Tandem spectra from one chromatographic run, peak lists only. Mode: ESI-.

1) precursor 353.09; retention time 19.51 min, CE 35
[179.09]=5 [191.00]=100 [192.00]=7

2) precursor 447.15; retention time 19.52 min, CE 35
[387.14]=4 [388.19]=1 [401.02]=100 [402.02]=15 [409.12]=2

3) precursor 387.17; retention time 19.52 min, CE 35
[119.01]=2 [121.22]=1 [163.05]=100 [164.02]=16 [164.97]=2
[206.89]=3 [225.03]=3 [341.00]=1 [343.00]=2 [352.87]=2
[369.03]=29 [370.02]=3

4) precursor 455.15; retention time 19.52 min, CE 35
[293.03]=2 [367.12]=2 [374.25]=2 [375.19]=2 [387.12]=64
[388.25]=13 [409.08]=100 [410.05]=19 [411.12]=1 [411.99]=1

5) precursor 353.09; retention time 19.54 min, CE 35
[179.01]=4 [191.02]=100 [191.99]=7

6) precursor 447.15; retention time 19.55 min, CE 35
[387.15]=3 [401.08]=100 [402.07]=17 [409.05]=1

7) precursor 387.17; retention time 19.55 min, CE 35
[112.92]=1 [163.01]=100 [164.09]=10 [206.92]=6 [208.98]=2
[225.14]=4 [341.15]=2 [342.96]=3 [353.09]=2 [369.09]=27
[370.00]=5

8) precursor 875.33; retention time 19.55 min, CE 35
[524.81]=1 [625.59]=3 [668.14]=9 [710.01]=20 [727.78]=100
[810.71]=1 [828.08]=10 [828.71]=63 [831.24]=2 [857.63]=2

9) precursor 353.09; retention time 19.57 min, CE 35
[179.02]=4 [191.02]=100 [191.98]=8

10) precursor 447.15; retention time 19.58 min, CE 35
[387.12]=2 [401.06]=100 [402.12]=16

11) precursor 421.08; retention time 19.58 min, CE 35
[375.04]=100 [376.00]=13

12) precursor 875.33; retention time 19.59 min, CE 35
[625.74]=5 [668.16]=8 [710.04]=24 [710.94]=1 [727.84]=100
[728.83]=1 [810.84]=1 [825.49]=1 [828.76]=92 [831.41]=1
[857.24]=1

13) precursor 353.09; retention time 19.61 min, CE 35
[179.02]=4 [191.02]=100 [192.00]=7

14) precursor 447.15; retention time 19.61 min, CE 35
[387.24]=3 [401.00]=100 [402.02]=17 [409.18]=2

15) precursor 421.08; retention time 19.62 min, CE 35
[375.03]=100 [376.01]=12

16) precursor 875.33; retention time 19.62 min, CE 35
[524.80]=1 [625.86]=6 [668.15]=13 [709.97]=27 [727.82]=100
[728.82]=1 [828.72]=82

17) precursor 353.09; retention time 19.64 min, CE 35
[179.05]=4 [190.97]=100 [191.99]=8

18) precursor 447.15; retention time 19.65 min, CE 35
[387.13]=3 [388.08]=1 [401.03]=100 [402.03]=16 [409.14]=3

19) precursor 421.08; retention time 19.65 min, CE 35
[374.96]=100 [376.01]=11

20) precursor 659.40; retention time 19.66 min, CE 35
[589.89]=2 [599.31]=100 [600.33]=35 [611.89]=5 [612.92]=15
[613.81]=3

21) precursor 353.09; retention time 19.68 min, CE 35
[179.07]=4 [190.93]=100 [191.95]=8

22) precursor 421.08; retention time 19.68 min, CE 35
[374.96]=100 [376.00]=10

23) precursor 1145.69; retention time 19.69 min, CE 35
[649.89]=6 [667.09]=8 [790.97]=7 [950.38]=8 [988.58]=6
[1041.22]=58 [1045.01]=6 [1080.69]=11 [1081.39]=30 [1085.42]=9
[1097.12]=19 [1098.98]=100 [1102.08]=15 [1122.96]=5

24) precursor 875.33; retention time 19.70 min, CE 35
[525.04]=1 [625.69]=4 [668.18]=10 [710.01]=23 [727.82]=100
[827.94]=7 [828.74]=70

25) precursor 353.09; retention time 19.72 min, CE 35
[178.97]=4 [190.95]=100 [191.95]=6

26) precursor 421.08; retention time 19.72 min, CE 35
[352.88]=1 [375.03]=100 [376.00]=11

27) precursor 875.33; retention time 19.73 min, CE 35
[625.70]=6 [668.17]=9 [709.95]=23 [727.78]=100 [728.86]=1
[827.30]=1 [828.22]=16 [828.95]=65

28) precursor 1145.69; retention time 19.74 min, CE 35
[862.29]=5 [924.29]=8 [1040.51]=4 [1041.23]=100 [1081.18]=19
[1091.68]=5 [1096.66]=14 [1097.71]=11 [1098.56]=16 [1099.36]=9
[1100.12]=4 [1113.89]=6 [1125.65]=8 [1143.78]=4

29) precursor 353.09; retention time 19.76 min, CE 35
[179.00]=4 [190.99]=100 [192.09]=7

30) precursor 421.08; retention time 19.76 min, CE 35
[375.02]=100 [376.00]=9

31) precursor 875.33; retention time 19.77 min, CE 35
[625.80]=4 [668.16]=10 [710.08]=20 [727.81]=100 [810.47]=2
[827.37]=3 [828.70]=81

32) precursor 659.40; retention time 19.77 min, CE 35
[415.18]=1 [579.10]=1 [590.07]=2 [590.86]=1 [599.33]=100
[600.40]=37 [611.83]=7 [612.91]=11 [614.05]=2

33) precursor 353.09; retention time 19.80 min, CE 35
[179.11]=5 [191.00]=100 [192.00]=8

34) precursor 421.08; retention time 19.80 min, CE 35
[352.92]=1 [375.01]=100 [375.98]=12

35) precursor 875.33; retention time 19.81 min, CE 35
[625.71]=4 [668.12]=9 [709.94]=23 [727.81]=100 [728.94]=1
[828.14]=13 [828.82]=62

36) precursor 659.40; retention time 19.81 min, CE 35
[589.87]=2 [590.59]=2 [591.81]=1 [599.32]=100 [600.29]=31
[612.10]=7 [613.00]=9 [614.06]=2

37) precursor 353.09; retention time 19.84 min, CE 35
[179.06]=5 [190.97]=100 [191.96]=7

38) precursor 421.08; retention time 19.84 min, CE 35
[375.06]=100 [376.07]=11

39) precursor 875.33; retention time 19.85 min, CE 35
[352.97]=1 [524.95]=1 [625.15]=1 [625.85]=5 [668.20]=13
[709.94]=20 [727.23]=9 [727.84]=96 [728.74]=2 [828.73]=100
[829.72]=1

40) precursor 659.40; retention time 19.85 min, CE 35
[589.84]=2 [590.83]=2 [591.99]=1 [599.36]=100 [600.37]=32
[611.96]=3 [612.94]=12 [614.05]=3

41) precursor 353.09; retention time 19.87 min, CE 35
[172.96]=1 [178.99]=4 [191.02]=100 [192.08]=8

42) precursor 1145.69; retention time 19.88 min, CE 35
[720.28]=4 [805.47]=6 [958.95]=6 [1026.93]=20 [1041.07]=100
[1051.61]=8 [1081.56]=8 [1091.38]=4 [1098.06]=17 [1099.08]=36
[1100.03]=5 [1108.51]=7 [1115.31]=12 [1125.70]=10

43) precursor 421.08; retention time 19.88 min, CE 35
[352.88]=1 [375.01]=100 [375.98]=11

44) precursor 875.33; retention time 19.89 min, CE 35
[524.82]=2 [625.68]=5 [668.04]=13 [710.10]=25 [710.86]=1
[727.17]=7 [727.79]=100 [828.67]=95 [829.82]=2

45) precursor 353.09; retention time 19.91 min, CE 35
[173.10]=2 [179.06]=5 [190.98]=100 [191.97]=7

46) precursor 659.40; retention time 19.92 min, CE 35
[589.93]=2 [590.90]=2 [599.28]=100 [600.41]=28 [612.02]=3
[612.95]=10

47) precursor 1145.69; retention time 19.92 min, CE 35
[514.94]=6 [958.34]=5 [966.65]=4 [988.23]=4 [1041.24]=100
[1075.95]=5 [1077.54]=5 [1081.50]=26 [1099.13]=59 [1101.23]=4
[1108.80]=4 [1120.86]=6 [1122.33]=6 [1127.39]=9

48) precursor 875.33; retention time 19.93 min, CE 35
[524.86]=1 [625.94]=4 [668.17]=8 [709.98]=19 [727.78]=100
[728.66]=2 [810.43]=1 [828.75]=80

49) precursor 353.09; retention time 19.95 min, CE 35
[135.12]=1 [173.01]=3 [179.06]=5 [191.01]=100 [191.97]=8

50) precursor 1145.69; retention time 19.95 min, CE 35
[852.22]=10 [920.80]=4 [1032.32]=4 [1036.59]=8 [1041.22]=100
[1075.55]=4 [1081.38]=28 [1097.89]=11 [1098.76]=39 [1099.52]=21
[1100.58]=10 [1116.35]=27 [1126.56]=11 [1128.73]=6

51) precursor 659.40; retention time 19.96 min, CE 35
[589.86]=2 [590.99]=1 [592.00]=2 [599.26]=100 [600.29]=35
[612.07]=6 [612.91]=11 [613.72]=4

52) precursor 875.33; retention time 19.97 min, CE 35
[524.85]=2 [625.75]=4 [668.24]=9 [709.97]=20 [727.80]=100
[728.79]=1 [810.37]=1 [828.13]=13 [828.78]=69

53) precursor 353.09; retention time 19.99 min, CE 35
[172.96]=5 [178.91]=6 [190.97]=100 [192.03]=7

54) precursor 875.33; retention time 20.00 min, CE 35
[625.68]=4 [668.27]=10 [710.04]=22 [727.79]=100 [728.61]=1
[810.81]=1 [827.09]=1 [828.15]=13 [828.89]=69

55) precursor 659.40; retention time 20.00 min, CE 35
[589.87]=2 [591.92]=2 [599.30]=100 [600.30]=36 [611.76]=3
[613.00]=8

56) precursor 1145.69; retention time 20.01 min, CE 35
[423.21]=2 [529.74]=3 [827.90]=3 [916.50]=3 [1041.20]=100
[1081.39]=15 [1085.38]=2 [1097.10]=3 [1098.37]=14 [1099.11]=12
[1100.51]=4 [1116.92]=6 [1121.85]=3 [1124.51]=5

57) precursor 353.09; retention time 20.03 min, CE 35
[134.96]=1 [173.06]=7 [179.09]=8 [191.04]=100 [192.00]=7
[294.89]=1

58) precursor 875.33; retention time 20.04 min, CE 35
[625.84]=5 [668.07]=10 [710.03]=25 [727.88]=100 [728.87]=1
[786.18]=1 [810.75]=1 [827.44]=3 [828.70]=88

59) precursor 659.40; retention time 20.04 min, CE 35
[589.93]=3 [590.63]=2 [591.80]=1 [599.30]=100 [600.29]=37
[611.95]=2 [612.98]=8

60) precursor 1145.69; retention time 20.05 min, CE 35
[668.19]=6 [726.10]=5 [921.31]=7 [924.31]=6 [949.88]=5
[995.43]=7 [1020.27]=5 [1035.00]=8 [1041.14]=100 [1052.70]=5
[1081.58]=35 [1097.39]=11 [1098.52]=24 [1112.23]=10

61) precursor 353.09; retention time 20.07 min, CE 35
[173.00]=8 [178.96]=8 [190.97]=100 [191.97]=7

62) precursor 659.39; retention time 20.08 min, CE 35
[589.80]=2 [590.69]=3 [599.29]=100 [600.33]=37 [611.86]=3
[612.84]=4 [613.79]=2

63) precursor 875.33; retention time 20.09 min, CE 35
[625.72]=5 [668.04]=8 [709.97]=19 [727.81]=100 [729.02]=1
[828.73]=77 [829.55]=1

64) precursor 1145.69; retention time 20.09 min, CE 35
[857.37]=13 [1041.30]=100 [1045.85]=8 [1053.55]=6 [1074.13]=7
[1081.50]=25 [1098.90]=50 [1100.56]=21 [1110.54]=8 [1114.86]=9
[1122.76]=6 [1124.09]=6 [1125.42]=8 [1128.00]=14

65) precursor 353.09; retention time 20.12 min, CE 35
[135.09]=1 [172.98]=7 [179.00]=7 [190.98]=100 [191.98]=7
[294.93]=2

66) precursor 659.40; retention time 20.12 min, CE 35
[589.96]=3 [590.88]=2 [591.74]=2 [599.23]=100 [600.33]=35
[611.87]=3 [612.94]=4 [613.95]=2

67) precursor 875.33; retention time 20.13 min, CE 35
[524.89]=2 [625.83]=5 [668.10]=11 [710.02]=19 [727.78]=100
[826.83]=1 [828.06]=9 [828.75]=85

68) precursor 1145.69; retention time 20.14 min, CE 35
[712.99]=8 [825.57]=5 [857.32]=6 [1041.12]=100 [1065.48]=9
[1081.46]=14 [1095.79]=14 [1099.05]=53 [1100.42]=19 [1101.23]=9
[1104.95]=7 [1123.16]=9 [1126.88]=6 [1129.14]=4

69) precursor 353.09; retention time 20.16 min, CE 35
[173.00]=4 [178.96]=5 [190.98]=100 [192.08]=7 [294.04]=1
[294.87]=3 [296.91]=2 [307.75]=1

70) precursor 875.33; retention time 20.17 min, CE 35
[524.71]=1 [625.71]=5 [668.08]=9 [709.97]=24 [727.30]=13
[727.91]=100 [728.81]=2 [810.77]=2 [827.10]=1 [828.17]=14
[828.80]=91 [829.76]=2

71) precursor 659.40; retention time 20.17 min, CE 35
[589.96]=2 [590.81]=1 [592.11]=1 [599.29]=100 [600.42]=34
[611.86]=2 [612.94]=4 [613.82]=1

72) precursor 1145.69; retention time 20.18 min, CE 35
[575.45]=12 [833.78]=7 [841.18]=4 [857.15]=5 [932.57]=11
[1008.74]=4 [1041.34]=100 [1070.82]=5 [1081.35]=36 [1096.83]=6
[1098.91]=34 [1100.48]=7 [1101.41]=7 [1115.58]=7

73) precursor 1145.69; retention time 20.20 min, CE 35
[597.98]=7 [760.45]=8 [963.99]=14 [980.43]=10 [1041.22]=100
[1061.67]=16 [1081.01]=10 [1081.70]=10 [1092.23]=6 [1094.96]=7
[1099.06]=68 [1101.11]=7 [1109.39]=7 [1111.53]=8

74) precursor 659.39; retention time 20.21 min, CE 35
[589.91]=3 [590.86]=2 [591.89]=1 [599.30]=100 [600.40]=33
[611.81]=2 [612.96]=4 [614.17]=2

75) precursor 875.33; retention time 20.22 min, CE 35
[524.93]=2 [625.77]=4 [668.07]=12 [710.03]=24 [727.81]=100
[827.07]=2 [827.94]=6 [828.78]=78

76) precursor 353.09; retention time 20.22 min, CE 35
[172.93]=2 [178.93]=6 [190.94]=100 [191.93]=8 [294.84]=3
[297.02]=1

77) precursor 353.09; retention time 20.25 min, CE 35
[172.97]=1 [178.92]=4 [190.97]=100 [191.98]=6 [294.81]=2

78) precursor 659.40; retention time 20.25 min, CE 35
[589.92]=2 [590.71]=1 [591.92]=2 [599.31]=100 [600.31]=32
[611.88]=3 [612.95]=4 [613.60]=2

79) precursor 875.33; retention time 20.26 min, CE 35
[625.51]=4 [668.10]=9 [709.98]=22 [727.73]=100 [728.73]=1
[750.88]=1 [828.64]=83 [829.80]=1

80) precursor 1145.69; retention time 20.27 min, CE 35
[803.78]=5 [942.49]=4 [964.20]=10 [992.01]=7 [1040.73]=24
[1041.34]=100 [1055.32]=5 [1071.30]=5 [1081.72]=14 [1098.52]=29
[1099.13]=24 [1099.78]=11 [1125.33]=6 [1129.62]=6

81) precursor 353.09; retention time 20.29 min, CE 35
[179.02]=4 [190.96]=100 [191.97]=7

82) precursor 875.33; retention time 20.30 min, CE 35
[524.74]=2 [625.89]=5 [668.03]=11 [709.98]=24 [727.79]=100
[728.58]=1 [828.12]=16 [828.85]=75

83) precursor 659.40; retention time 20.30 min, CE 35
[589.92]=2 [590.84]=1 [592.09]=1 [599.35]=100 [600.34]=30
[611.78]=2 [612.48]=2 [613.08]=8 [614.09]=2

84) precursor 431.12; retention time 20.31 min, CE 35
[178.95]=1 [223.05]=4 [363.03]=1 [385.00]=100 [385.97]=3

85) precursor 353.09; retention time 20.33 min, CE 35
[179.04]=4 [190.99]=100 [192.07]=7

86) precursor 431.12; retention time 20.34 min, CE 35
[179.01]=1 [223.08]=5 [384.98]=100 [385.97]=3

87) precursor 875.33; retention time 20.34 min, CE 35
[524.97]=2 [625.81]=3 [668.09]=10 [710.00]=23 [710.67]=1
[727.77]=100 [828.63]=83

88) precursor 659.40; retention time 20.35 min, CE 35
[589.96]=2 [592.00]=2 [599.30]=100 [600.34]=36 [611.77]=6
[612.88]=12 [613.97]=2

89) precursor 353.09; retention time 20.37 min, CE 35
[178.97]=3 [191.01]=100 [191.96]=7

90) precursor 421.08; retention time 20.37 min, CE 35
[222.97]=3 [375.07]=100 [376.05]=9

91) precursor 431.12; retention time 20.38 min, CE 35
[178.92]=1 [222.95]=4 [384.97]=100 [385.99]=3

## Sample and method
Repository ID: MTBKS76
